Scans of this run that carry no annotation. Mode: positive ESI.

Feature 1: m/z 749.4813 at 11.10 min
Mz: [184.0717, 227.1272, 393.2335, 577.3680, 703.4800, 746.4918, 746.5936, 747.4653, 747.4995, 749.4798]
rel_int: [0.42, 0.07, 0.07, 0.09, 0.10, 0.18, 0.16, 0.31, 0.27, 1.00]

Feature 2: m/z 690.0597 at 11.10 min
Mz: [331.3028, 366.7683, 522.9174, 523.4067, 524.4108, 524.9061, 525.4110, 525.9104, 687.4354, 687.4750]
rel_int: [0.31, 0.42, 0.28, 0.23, 1.00, 0.40, 0.95, 0.53, 0.24, 0.28]

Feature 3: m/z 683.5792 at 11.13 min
Mz: [353.2839, 354.2881, 355.2874, 368.2853, 368.7857, 515.4227, 515.9338, 516.4262, 577.3712, 681.4577]
rel_int: [1.00, 0.18, 0.04, 0.06, 0.03, 0.05, 0.08, 0.03, 0.04, 0.26]

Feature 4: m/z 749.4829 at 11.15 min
Mz: [175.1296, 184.0705, 703.4715, 711.9552, 731.4761, 745.5053, 746.5107, 746.5994, 747.4921, 749.4774]
rel_int: [0.09, 0.31, 0.12, 0.09, 0.09, 0.09, 0.09, 0.12, 0.33, 1.00]

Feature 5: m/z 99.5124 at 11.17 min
Mz: [87.0028, 88.0026, 89.0006, 96.0084, 97.0094, 98.0049]
rel_int: [0.10, 0.26, 0.08, 0.12, 1.00, 0.06]

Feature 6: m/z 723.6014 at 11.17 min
Mz: [117.0910, 302.2093, 391.2551, 717.5222, 720.4717, 720.5822, 721.4471, 721.4952, 721.5883, 723.6038]
rel_int: [0.07, 0.04, 0.04, 0.05, 0.08, 0.04, 0.10, 0.11, 0.05, 1.00]

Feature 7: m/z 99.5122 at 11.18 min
Mz: [74.9382, 78.9973, 88.0091, 92.9464, 96.0074, 96.0693, 97.0084, 98.0065]
rel_int: [0.21, 0.22, 0.36, 0.40, 0.24, 0.14, 1.00, 0.23]

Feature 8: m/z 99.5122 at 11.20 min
Mz: [97.0082, 98.0063]
rel_int: [1.00, 0.25]

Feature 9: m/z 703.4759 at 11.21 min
Mz: [117.0901, 175.1313, 184.0736, 233.1725, 291.2197, 299.0494, 384.3205, 531.3695, 701.4581, 703.4729]
rel_int: [0.11, 0.20, 0.06, 0.18, 0.17, 0.06, 0.06, 0.06, 0.09, 1.00]

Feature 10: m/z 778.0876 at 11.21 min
Mz: [184.0768, 299.0580, 337.2632, 693.9933, 694.9941, 736.0534, 774.5281, 775.5075, 776.4854, 778.0912]
rel_int: [0.35, 0.16, 0.19, 1.00, 0.17, 0.25, 0.15, 0.74, 0.21, 0.38]

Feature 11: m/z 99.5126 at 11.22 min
Mz: [74.9390, 88.0063, 88.0226, 89.9503, 90.0601, 90.9469, 96.0037, 96.0709, 97.0094, 98.0073]
rel_int: [0.11, 0.33, 0.09, 0.09, 0.13, 0.11, 0.12, 0.05, 1.00, 0.11]

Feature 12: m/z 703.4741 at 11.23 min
Mz: [85.1007, 101.0966, 117.0922, 175.1307, 233.1740, 262.1943, 384.3312, 701.4455, 701.4903, 703.4712]
rel_int: [0.10, 0.17, 0.11, 0.16, 0.23, 0.14, 0.11, 0.33, 0.18, 1.00]

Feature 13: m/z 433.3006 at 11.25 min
Mz: [194.9939, 197.0092, 210.9899, 213.0049, 215.0047, 231.0198, 232.9949, 267.0892, 278.1232, 433.3014]
rel_int: [0.38, 0.32, 0.16, 0.22, 0.14, 0.17, 0.16, 0.19, 0.14, 1.00]

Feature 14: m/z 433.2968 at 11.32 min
Mz: [180.9835, 197.0179, 213.0066, 215.9878, 229.0002, 247.0092, 267.0949, 281.1088, 431.2569, 433.2948]
rel_int: [0.16, 0.15, 0.24, 0.15, 0.14, 0.14, 0.16, 0.15, 0.16, 1.00]

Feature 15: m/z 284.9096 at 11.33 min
Mz: [233.1414, 243.9280, 251.9095, 252.9083, 256.8881, 261.8900, 279.9056, 283.1560, 283.1837, 283.2615]
rel_int: [0.08, 0.08, 0.14, 0.13, 0.14, 0.13, 0.19, 0.14, 0.11, 1.00]

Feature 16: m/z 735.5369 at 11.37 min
Mz: [115.0714, 117.0895, 175.1338, 176.1324, 184.0728, 204.1531, 233.1770, 291.2190, 349.2528, 733.4811]
rel_int: [0.11, 1.00, 0.80, 0.12, 0.27, 0.38, 0.59, 0.21, 0.17, 0.30]

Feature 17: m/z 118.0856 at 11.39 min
Mz: [76.9382, 94.0139, 94.9457, 97.0085, 118.0845]
rel_int: [0.05, 0.05, 0.03, 0.03, 1.00]

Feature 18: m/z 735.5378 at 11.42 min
Mz: [115.0755, 117.0902, 175.1335, 184.0740, 204.1502, 233.1734, 262.1905, 291.2190, 349.2645, 733.4735]
rel_int: [0.16, 1.00, 0.82, 0.42, 0.13, 0.66, 0.12, 0.33, 0.11, 0.13]

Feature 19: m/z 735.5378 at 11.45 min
Mz: [115.0743, 117.0893, 175.1313, 184.0709, 204.1523, 233.1732, 262.1966, 291.2202, 639.4658, 733.4828]
rel_int: [0.15, 0.84, 1.00, 0.63, 0.54, 0.49, 0.22, 0.48, 0.18, 0.26]

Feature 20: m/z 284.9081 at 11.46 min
Mz: [116.9714, 228.8901, 238.8936, 242.2802, 245.8699, 261.8934, 279.8999, 280.9133, 281.6907, 283.2621]
rel_int: [0.17, 0.22, 0.27, 0.15, 0.14, 0.27, 0.42, 0.23, 0.16, 1.00]

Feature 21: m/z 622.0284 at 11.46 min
Mz: [157.1213, 158.1237, 177.1169, 206.1388, 215.1552, 331.9486, 619.3707, 619.4205, 620.3781, 622.0300]
rel_int: [0.07, 0.07, 0.08, 0.11, 0.10, 0.07, 0.19, 0.19, 0.10, 1.00]

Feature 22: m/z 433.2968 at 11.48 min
Mz: [197.0078, 198.0118, 198.9888, 213.0013, 214.9835, 228.9963, 232.9954, 247.0056, 267.0914, 433.2973]
rel_int: [0.42, 0.25, 0.26, 0.27, 0.26, 0.18, 0.16, 0.25, 0.23, 1.00]

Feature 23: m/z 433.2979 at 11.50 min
Mz: [197.0092, 199.0115, 213.0034, 228.9967, 231.0150, 232.9970, 247.0143, 267.0808, 431.3429, 433.2968]
rel_int: [0.14, 0.12, 0.19, 0.29, 0.12, 0.14, 0.17, 0.10, 0.11, 1.00]

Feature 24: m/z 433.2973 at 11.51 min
Mz: [197.0125, 198.9911, 200.9952, 213.0067, 214.9814, 228.9998, 247.0091, 267.0874, 431.3331, 433.2977]
rel_int: [0.30, 0.20, 0.13, 0.16, 0.25, 0.13, 0.29, 0.13, 0.13, 1.00]

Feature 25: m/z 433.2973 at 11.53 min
Mz: [164.9813, 197.0142, 210.9895, 213.0075, 214.9889, 229.0009, 232.9936, 247.0081, 267.0954, 433.2928]
rel_int: [0.17, 0.19, 0.14, 0.46, 0.24, 0.18, 0.20, 0.40, 0.18, 1.00]

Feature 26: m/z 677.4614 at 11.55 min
Mz: [87.0453, 230.9296, 395.2111, 395.2418, 423.2693, 597.9658, 661.2679, 674.4868, 675.4588, 677.4564]
rel_int: [0.09, 0.05, 0.06, 0.05, 0.08, 0.06, 0.05, 0.07, 0.08, 1.00]

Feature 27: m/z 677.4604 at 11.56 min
Mz: [87.0439, 109.0990, 117.0912, 421.2222, 489.3505, 505.3780, 597.9423, 674.4362, 675.4414, 677.4623]
rel_int: [0.05, 0.05, 0.07, 0.04, 0.04, 0.04, 0.07, 0.05, 0.10, 1.00]

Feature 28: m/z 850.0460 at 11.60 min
Mz: [184.0721, 451.9642, 563.9595, 675.9644, 675.9935, 808.0002, 809.0096, 846.5715, 847.5339, 850.0497]
rel_int: [0.11, 0.06, 0.05, 0.09, 0.07, 1.00, 0.23, 0.06, 0.08, 0.38]

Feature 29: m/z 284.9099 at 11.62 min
Mz: [115.9650, 228.8923, 238.8767, 238.9247, 251.9102, 261.8941, 265.0221, 279.9046, 283.1550, 283.2608]
rel_int: [0.12, 0.10, 0.13, 0.13, 0.09, 0.28, 0.09, 0.20, 0.09, 1.00]

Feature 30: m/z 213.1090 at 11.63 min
Mz: [97.1010, 170.1849, 195.1332, 213.1077]
rel_int: [0.09, 0.17, 0.13, 1.00]

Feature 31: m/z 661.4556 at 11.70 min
Mz: [87.0424, 99.0785, 157.1221, 264.1795, 491.3417, 561.3768, 658.1231, 658.9700, 659.4664, 661.4517]
rel_int: [0.04, 0.06, 0.08, 0.03, 0.03, 0.04, 0.03, 0.13, 0.18, 1.00]

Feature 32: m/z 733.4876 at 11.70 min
Mz: [87.0437, 117.0882, 184.0706, 293.1389, 371.1581, 561.3807, 730.4872, 730.5291, 731.4896, 733.4863]
rel_int: [0.07, 0.08, 0.20, 0.06, 0.06, 0.09, 0.11, 0.07, 0.10, 1.00]

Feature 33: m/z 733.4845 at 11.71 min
Mz: [117.0939, 184.0739, 251.1276, 339.2841, 365.1553, 574.3864, 730.5013, 730.5734, 731.4792, 733.4858]
rel_int: [0.04, 0.20, 0.04, 0.05, 0.04, 0.04, 0.04, 0.04, 0.13, 1.00]

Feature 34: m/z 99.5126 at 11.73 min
Mz: [87.0015, 88.0052, 88.0240, 96.0100, 97.0103]
rel_int: [0.11, 0.45, 0.09, 0.16, 1.00]

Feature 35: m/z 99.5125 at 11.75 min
Mz: [88.0050, 88.9990, 96.0076, 97.0104, 98.0086]
rel_int: [0.14, 0.09, 0.13, 1.00, 0.21]

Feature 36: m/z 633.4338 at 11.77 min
Mz: [236.1731, 274.0993, 383.2137, 447.2992, 461.3206, 467.3675, 489.3626, 631.3904, 631.4222, 633.4321]
rel_int: [0.05, 0.07, 0.06, 0.06, 0.11, 0.06, 0.06, 0.07, 0.09, 1.00]

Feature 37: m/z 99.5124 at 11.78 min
Mz: [74.9363, 79.0213, 87.0063, 88.0047, 96.0095, 97.0084]
rel_int: [0.12, 0.18, 0.13, 0.43, 0.30, 1.00]

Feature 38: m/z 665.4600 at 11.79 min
Mz: [409.2583, 447.3521, 495.2692, 561.3842, 575.3961, 607.3801, 661.9566, 662.4608, 663.4524, 665.4611]
rel_int: [0.15, 0.16, 0.21, 0.22, 0.17, 0.19, 0.34, 0.51, 0.35, 1.00]

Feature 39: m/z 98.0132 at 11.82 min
Mz: [74.9372, 96.0079, 98.0126]
rel_int: [0.26, 0.34, 1.00]

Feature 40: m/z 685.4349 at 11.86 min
Mz: [200.1219, 227.1283, 299.0609, 359.0274, 429.0836, 431.2484, 445.1155, 597.9559, 664.5182, 685.4390]
rel_int: [0.06, 0.05, 0.10, 0.06, 0.09, 0.05, 0.07, 0.07, 0.05, 1.00]

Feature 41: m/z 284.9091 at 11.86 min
Mz: [177.1109, 233.8995, 235.8979, 244.8811, 251.9078, 256.8943, 261.9001, 263.1497, 279.9009, 283.2651]
rel_int: [0.11, 0.11, 0.16, 0.13, 0.15, 0.13, 0.15, 0.11, 0.42, 1.00]

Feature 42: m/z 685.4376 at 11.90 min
Mz: [109.1008, 223.0624, 235.1563, 235.9805, 299.0608, 356.0644, 371.0988, 567.7962, 597.9334, 685.4363]
rel_int: [0.05, 0.05, 0.04, 0.04, 0.11, 0.06, 0.09, 0.04, 0.05, 1.00]

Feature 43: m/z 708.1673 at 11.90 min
Mz: [87.0431, 184.0733, 195.1484, 374.0971, 631.4567, 705.4500, 705.4839, 705.8030, 706.4657, 708.1704]
rel_int: [0.37, 0.19, 0.17, 0.17, 0.36, 0.19, 0.27, 0.20, 0.23, 1.00]

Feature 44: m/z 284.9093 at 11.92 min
Mz: [213.9039, 228.8933, 242.2850, 246.9047, 251.9148, 253.9079, 261.8960, 279.9056, 283.1378, 283.2611]
rel_int: [0.14, 0.22, 0.15, 0.19, 0.30, 0.20, 0.56, 0.56, 0.23, 1.00]

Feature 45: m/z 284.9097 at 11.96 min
Mz: [133.9956, 235.9164, 238.8750, 242.2830, 251.9104, 256.8855, 260.9052, 261.8979, 262.8967, 283.2641]
rel_int: [0.16, 0.14, 0.15, 0.25, 0.23, 0.14, 0.19, 0.18, 0.18, 1.00]

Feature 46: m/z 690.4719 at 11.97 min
Mz: [117.0903, 157.1196, 437.2612, 467.3651, 687.1298, 687.4418, 687.9905, 688.4453, 688.4976, 690.4721]
rel_int: [0.02, 0.04, 0.04, 0.02, 0.02, 0.07, 0.14, 0.07, 0.06, 1.00]

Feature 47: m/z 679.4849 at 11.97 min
Mz: [99.0823, 101.0966, 157.1235, 177.1163, 206.1414, 235.1647, 264.1815, 371.2387, 439.2029, 677.4471]
rel_int: [0.43, 0.36, 0.86, 0.54, 1.00, 0.31, 0.39, 0.31, 0.33, 0.31]

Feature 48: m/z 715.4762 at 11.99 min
Mz: [87.0420, 184.0707, 249.1091, 250.1080, 459.2321, 712.4791, 712.5231, 713.4503, 713.5011, 715.4763]
rel_int: [0.07, 0.09, 0.11, 0.03, 0.06, 0.11, 0.04, 0.06, 0.05, 1.00]

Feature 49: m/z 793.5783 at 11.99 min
Mz: [115.0744, 117.0904, 175.1328, 184.0733, 204.1512, 233.1766, 291.2131, 349.2588, 605.5541, 790.5527]
rel_int: [0.24, 1.00, 0.76, 0.80, 0.62, 0.73, 0.47, 0.21, 0.40, 0.21]

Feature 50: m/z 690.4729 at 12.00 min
Mz: [206.1363, 211.1335, 235.1562, 437.2567, 517.3815, 687.4498, 687.5559, 687.9937, 688.4977, 690.4715]
rel_int: [0.04, 0.06, 0.07, 0.06, 0.05, 0.14, 0.04, 0.22, 0.11, 1.00]

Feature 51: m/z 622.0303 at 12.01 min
Mz: [154.1134, 233.1705, 369.2281, 415.9720, 540.0117, 619.3705, 619.4224, 620.3628, 620.4084, 622.0278]
rel_int: [0.05, 0.05, 0.09, 0.05, 0.08, 0.25, 0.17, 0.05, 0.08, 1.00]

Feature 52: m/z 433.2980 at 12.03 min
Mz: [197.0107, 210.9893, 213.0071, 214.9883, 229.0002, 232.9984, 247.0066, 268.0898, 281.1010, 433.2936]
rel_int: [0.37, 0.13, 0.46, 0.23, 0.50, 0.21, 0.12, 0.12, 0.15, 1.00]

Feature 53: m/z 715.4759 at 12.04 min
Mz: [81.0316, 87.0453, 109.0988, 184.0724, 229.1412, 459.2433, 489.3563, 712.4660, 713.4885, 715.4747]
rel_int: [0.05, 0.07, 0.06, 0.14, 0.05, 0.05, 0.05, 0.15, 0.05, 1.00]

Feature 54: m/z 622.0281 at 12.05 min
Mz: [117.0873, 203.1310, 245.9373, 309.9522, 369.2207, 558.0279, 619.3657, 619.4189, 620.4113, 622.0276]
rel_int: [0.07, 0.06, 0.06, 0.06, 0.05, 0.07, 0.28, 0.49, 0.17, 1.00]

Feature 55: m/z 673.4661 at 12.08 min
Mz: [359.2572, 391.2032, 421.2685, 501.3494, 515.3650, 669.4892, 669.9272, 670.4360, 671.5034, 673.4663]
rel_int: [0.02, 0.07, 0.03, 0.03, 0.04, 0.02, 0.07, 0.07, 0.04, 1.00]

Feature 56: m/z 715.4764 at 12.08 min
Mz: [184.0713, 195.1055, 233.1717, 247.0996, 673.4726, 696.5190, 712.4838, 713.4588, 713.5016, 715.4784]
rel_int: [0.15, 0.04, 0.05, 0.04, 0.04, 0.04, 0.05, 0.04, 0.07, 1.00]

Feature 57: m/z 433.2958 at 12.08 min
Mz: [179.0017, 198.9926, 213.0058, 214.9851, 229.0005, 232.9939, 247.0153, 267.0898, 281.1076, 433.2985]
rel_int: [0.16, 0.17, 0.21, 0.20, 0.43, 0.16, 0.51, 0.19, 0.23, 1.00]

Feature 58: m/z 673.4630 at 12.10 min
Mz: [157.1270, 391.2038, 395.2375, 515.3731, 516.3743, 516.4045, 669.9246, 670.4374, 671.4774, 673.4650]
rel_int: [0.03, 0.05, 0.04, 0.03, 0.05, 0.03, 0.05, 0.11, 0.04, 1.00]

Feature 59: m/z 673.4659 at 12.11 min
Mz: [81.0688, 87.0432, 155.1056, 173.1121, 391.2083, 395.2509, 669.9366, 670.4454, 671.5025, 673.4652]
rel_int: [0.03, 0.02, 0.02, 0.02, 0.04, 0.03, 0.06, 0.04, 0.03, 1.00]

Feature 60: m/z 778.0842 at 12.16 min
Mz: [184.0726, 371.0999, 693.9918, 694.9966, 736.0368, 774.5891, 775.4935, 775.5499, 775.6051, 778.0904]
rel_int: [0.36, 0.24, 1.00, 0.30, 0.38, 0.24, 0.24, 0.22, 0.17, 0.57]

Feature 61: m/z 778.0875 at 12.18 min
Mz: [184.0735, 355.0678, 445.1141, 467.3710, 693.9909, 694.9877, 774.5337, 775.5663, 776.5327, 778.0826]
rel_int: [0.16, 0.18, 0.10, 0.14, 1.00, 0.16, 0.11, 0.15, 0.13, 0.27]

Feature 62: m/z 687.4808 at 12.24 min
Mz: [87.0435, 233.1716, 405.2234, 493.3872, 515.3708, 516.3835, 599.9385, 684.5339, 685.4337, 687.4810]
rel_int: [0.01, 0.01, 0.04, 0.01, 0.04, 0.02, 0.01, 0.02, 0.12, 1.00]

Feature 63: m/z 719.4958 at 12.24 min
Mz: [99.0790, 157.1195, 184.0718, 235.1584, 698.9681, 715.4562, 716.4789, 717.0121, 717.5017, 719.4956]
rel_int: [0.02, 0.02, 0.12, 0.02, 0.02, 0.02, 0.05, 0.06, 0.08, 1.00]

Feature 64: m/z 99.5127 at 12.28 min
Mz: [74.9359, 88.0066, 97.0104, 97.5072, 99.5125]
rel_int: [0.07, 0.29, 1.00, 0.10, 0.17]

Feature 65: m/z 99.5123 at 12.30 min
Mz: [80.9375, 87.9914, 88.0084, 89.0007, 96.0086, 97.0090, 98.0080]
rel_int: [0.07, 0.07, 0.14, 0.14, 0.09, 1.00, 0.20]

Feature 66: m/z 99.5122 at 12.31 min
Mz: [74.9373, 97.0093, 98.0050]
rel_int: [0.19, 1.00, 0.17]

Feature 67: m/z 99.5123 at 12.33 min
Mz: [78.9992, 88.0046, 97.0104, 97.0295, 97.9928]
rel_int: [0.15, 0.53, 1.00, 0.18, 0.16]

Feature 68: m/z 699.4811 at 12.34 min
Mz: [175.1281, 383.2434, 417.2210, 439.2643, 515.3583, 527.3686, 528.3763, 681.4714, 696.4763, 699.4808]
rel_int: [0.04, 0.02, 0.04, 0.02, 0.03, 0.02, 0.02, 0.02, 0.02, 1.00]

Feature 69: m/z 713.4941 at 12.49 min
Mz: [87.0409, 117.0894, 221.1092, 227.1320, 229.1403, 431.2315, 435.2752, 515.3782, 541.3806, 713.4979]
rel_int: [0.05, 0.04, 0.04, 0.07, 0.04, 0.04, 0.05, 0.05, 0.09, 1.00]

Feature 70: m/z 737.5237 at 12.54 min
Mz: [99.0799, 117.0899, 157.1222, 184.0696, 206.1390, 235.1587, 733.5095, 733.9974, 734.5035, 735.4664]
rel_int: [0.43, 0.25, 0.80, 0.18, 0.86, 0.33, 0.22, 1.00, 0.33, 0.83]

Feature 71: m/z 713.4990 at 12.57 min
Mz: [117.0906, 157.1204, 175.1279, 221.1109, 432.2415, 493.3903, 515.3755, 541.3784, 711.4889, 713.4949]
rel_int: [0.03, 0.02, 0.05, 0.02, 0.02, 0.03, 0.04, 0.04, 0.03, 1.00]

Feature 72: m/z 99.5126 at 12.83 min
Mz: [88.0221, 97.0089, 98.0070]
rel_int: [0.07, 1.00, 0.17]

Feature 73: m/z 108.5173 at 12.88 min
Mz: [88.0057, 96.0111, 106.0181]
rel_int: [0.85, 0.83, 1.00]

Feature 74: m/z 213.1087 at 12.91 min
Mz: [84.0832, 129.0447, 130.0840, 145.9872, 174.0927, 188.9988, 195.1575, 195.9651, 213.1097]
rel_int: [0.06, 0.07, 0.21, 0.06, 0.06, 0.06, 0.06, 0.05, 1.00]

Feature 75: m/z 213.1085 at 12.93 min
Mz: [116.9564, 130.0757, 137.1305, 159.1026, 179.1035, 190.9317, 195.1217, 213.1064]
rel_int: [0.08, 0.13, 0.10, 0.08, 0.12, 0.10, 0.08, 1.00]

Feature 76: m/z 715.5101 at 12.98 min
Mz: [87.0427, 195.1527, 261.1733, 277.2120, 453.3142, 544.3993, 676.4440, 712.4752, 713.4963, 715.5119]
rel_int: [0.13, 0.04, 0.05, 0.05, 0.04, 0.06, 0.05, 0.09, 0.13, 1.00]

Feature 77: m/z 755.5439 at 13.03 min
Mz: [87.0433, 184.0744, 317.2243, 495.4084, 583.4052, 711.9537, 713.9625, 753.5295, 753.5974, 755.5415]
rel_int: [0.04, 0.04, 0.06, 0.04, 0.04, 0.15, 0.06, 0.11, 0.05, 1.00]

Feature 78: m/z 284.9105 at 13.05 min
Mz: [116.9690, 228.8912, 243.8875, 252.9137, 256.8930, 261.8919, 262.8906, 279.9016, 280.9050, 283.1456]
rel_int: [0.19, 0.26, 0.19, 0.19, 0.21, 0.38, 0.28, 1.00, 0.18, 0.19]

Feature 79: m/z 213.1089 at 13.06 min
Mz: [106.0641, 112.0371, 132.8896, 170.1873, 187.1171, 213.1088]
rel_int: [0.09, 0.06, 0.08, 0.07, 0.05, 1.00]

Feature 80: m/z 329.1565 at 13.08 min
Mz: [117.9575, 149.0597, 212.8802, 253.9077, 263.8860, 281.9020, 293.6788, 304.6856, 305.6861, 329.1554]
rel_int: [0.10, 0.10, 0.12, 0.13, 0.20, 0.16, 0.12, 0.15, 0.11, 1.00]

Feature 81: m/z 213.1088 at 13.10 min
Mz: [97.0989, 131.0917, 153.1636, 170.9643, 213.1106]
rel_int: [0.06, 0.08, 0.08, 0.09, 1.00]

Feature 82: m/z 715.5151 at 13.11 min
Mz: [87.0420, 184.0743, 203.1287, 431.2433, 517.3808, 521.4238, 543.4037, 712.1437, 712.4492, 715.5122]
rel_int: [0.03, 0.03, 0.03, 0.04, 0.03, 0.03, 0.02, 0.02, 0.03, 1.00]

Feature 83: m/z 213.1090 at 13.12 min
Mz: [95.0857, 130.0873, 135.1171, 143.9979, 153.1276, 172.0422, 186.9245, 196.0813, 197.1152, 213.1092]
rel_int: [0.09, 0.17, 0.06, 0.07, 0.05, 0.11, 0.10, 0.07, 0.08, 1.00]

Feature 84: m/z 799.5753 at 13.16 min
Mz: [152.1188, 184.0725, 201.0534, 543.3263, 627.4587, 795.5400, 796.5514, 796.6238, 797.5827, 799.5702]
rel_int: [0.02, 0.02, 0.02, 0.04, 0.02, 0.03, 0.04, 0.02, 0.08, 1.00]

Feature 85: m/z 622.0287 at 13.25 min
Mz: [117.0907, 175.1307, 393.9784, 413.9850, 574.3414, 619.3665, 619.4433, 620.3655, 620.4144, 622.0303]
rel_int: [0.10, 0.13, 0.08, 0.12, 0.09, 0.62, 0.11, 0.36, 0.09, 1.00]

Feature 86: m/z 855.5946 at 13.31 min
Mz: [277.2173, 317.2050, 577.3754, 683.4810, 851.5341, 851.5943, 852.5449, 853.5842, 853.6130, 855.5940]
rel_int: [0.09, 0.04, 0.04, 0.04, 0.09, 0.04, 0.08, 0.11, 0.11, 1.00]

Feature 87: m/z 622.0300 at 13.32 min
Mz: [117.0869, 137.1057, 212.9198, 264.2697, 369.2201, 573.3597, 619.3755, 620.3722, 620.4380, 622.0272]
rel_int: [0.09, 0.09, 0.08, 0.08, 0.10, 0.12, 0.55, 0.32, 0.08, 1.00]

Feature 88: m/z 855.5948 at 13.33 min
Mz: [277.2173, 278.2194, 577.3735, 670.4775, 683.4998, 809.5864, 851.5358, 852.5427, 853.6008, 855.5991]
rel_int: [0.10, 0.04, 0.05, 0.06, 0.06, 0.06, 0.10, 0.11, 0.17, 1.00]

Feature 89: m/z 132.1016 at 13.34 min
Mz: [86.0938, 92.9035, 97.0110, 106.0151, 109.0191, 110.0137, 111.0191, 120.0263, 121.9636, 132.1033]
rel_int: [0.24, 0.12, 0.77, 0.55, 0.29, 0.13, 1.00, 0.27, 0.34, 0.66]

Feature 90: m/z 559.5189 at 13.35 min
Mz: [81.0302, 87.0408, 235.1430, 322.2173, 515.3285, 556.3663, 556.4020, 556.8838, 557.4208, 559.5184]
rel_int: [0.02, 0.02, 0.01, 0.01, 0.02, 0.03, 0.02, 0.02, 0.02, 1.00]

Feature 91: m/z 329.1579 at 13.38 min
Mz: [192.9361, 235.9294, 263.8858, 281.9032, 291.1331, 305.1893, 306.1874, 307.1958, 327.2478, 329.1584]
rel_int: [0.16, 0.15, 0.31, 0.18, 0.16, 0.21, 0.14, 0.21, 0.29, 1.00]

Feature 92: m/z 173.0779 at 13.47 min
Mz: [126.1246, 130.0596, 132.0065, 132.0424, 133.9303, 149.9426, 150.0113, 151.9397, 173.0776]
rel_int: [0.05, 0.09, 0.12, 0.10, 0.16, 0.08, 0.10, 0.06, 1.00]

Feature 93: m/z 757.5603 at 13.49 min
Mz: [87.0438, 184.0745, 291.1973, 292.1882, 713.9632, 734.4989, 754.5186, 754.8122, 755.5417, 757.5579]
rel_int: [0.06, 0.05, 0.04, 0.04, 0.04, 0.03, 0.10, 0.03, 0.18, 1.00]

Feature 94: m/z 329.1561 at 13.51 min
Mz: [119.9705, 190.9133, 253.9076, 263.8925, 281.8969, 283.1523, 284.1736, 294.1716, 327.2583, 329.1547]
rel_int: [0.11, 0.13, 0.13, 0.30, 0.27, 0.22, 0.13, 0.17, 0.31, 1.00]

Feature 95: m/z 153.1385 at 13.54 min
Mz: [125.0972, 153.1381]
rel_int: [0.05, 1.00]

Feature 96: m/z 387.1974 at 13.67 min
Mz: [284.1595, 299.1096, 341.1909, 342.1681, 363.9715, 385.1706, 385.2047, 385.2538, 385.2858, 387.2007]
rel_int: [0.06, 0.06, 0.18, 0.06, 0.06, 0.06, 0.05, 0.41, 0.21, 1.00]

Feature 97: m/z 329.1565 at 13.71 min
Mz: [248.8557, 263.8873, 281.8996, 283.1531, 288.9034, 296.6822, 304.6956, 307.6919, 327.2108, 329.1542]
rel_int: [0.11, 0.38, 0.26, 0.13, 0.18, 0.12, 0.11, 0.15, 0.13, 1.00]

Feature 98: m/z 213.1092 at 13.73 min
Mz: [130.0843, 170.1116, 213.1103]
rel_int: [0.22, 0.08, 1.00]

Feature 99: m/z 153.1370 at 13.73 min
Mz: [96.0965, 101.0089, 108.0782, 125.0519, 133.9303, 153.1377]
rel_int: [0.06, 0.10, 0.06, 0.05, 0.04, 1.00]

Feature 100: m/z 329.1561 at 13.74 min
Mz: [115.9641, 125.0947, 235.8897, 263.8887, 281.8968, 284.8110, 285.9153, 327.1493, 327.2535, 329.1575]
rel_int: [0.08, 0.07, 0.08, 0.09, 0.12, 0.07, 0.07, 0.10, 0.14, 1.00]

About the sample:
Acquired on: maXis
Sample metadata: run type: blank
Dataset: CalTech murine model autism study
